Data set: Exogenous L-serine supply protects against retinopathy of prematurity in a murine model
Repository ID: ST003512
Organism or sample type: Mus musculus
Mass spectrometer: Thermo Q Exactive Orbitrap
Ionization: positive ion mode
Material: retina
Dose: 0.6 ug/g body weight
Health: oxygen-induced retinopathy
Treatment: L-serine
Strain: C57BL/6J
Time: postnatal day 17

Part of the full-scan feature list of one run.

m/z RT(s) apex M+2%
145.0139 230 3.4e4 -
256.1744 230 3.2e4 -
237.1047 230 2.2e4 -
130.9662 232 3.6e4 -
103.9553 235 1.2e5 -
357.9672 235 2.8e4 -
192.8871 235 2.4e4 -
239.1479 237 1.6e5 -
174.0213 237 7.2e4 -
237.9102 237 7.0e4 -
341.0400 237 2.4e4 -
219.0789 239 4.0e4 -
386.9725 241 5.9e4 -
264.9877 241 2.5e4 -
75.0558 242 8.8e4 -
117.0658 242 6.6e4 -
102.0664 242 5.0e4 -
89.0713 242 4.1e4 -
156.0762 242 3.9e4 -
91.0505 242 3.4e4 -
103.0504 242 3.2e4 -
89.0349 242 3.2e4 -
170.0918 242 2.7e4 -
116.0818 242 2.6e4 -
488.9325 243 2.2e4 -
203.1382 247 4.3e4 -
169.0965 247 3.0e4 -
338.9510 250 6.7e4 -
160.0243 250 4.8e4 -
353.0179 250 2.5e4 -
351.0065 250 2.5e4 -
267.9739 250 2.2e4 -
162.0400 252 8.7e4 -
134.0597 252 4.0e4 -
387.9806 252 4.0e4 -
354.0124 254 1.1e5 13
415.9761 254 8.4e4 51
352.0143 255 2.5e5 -
162.0577 255 2.2e5 -
307.1195 255 4.7e4 -
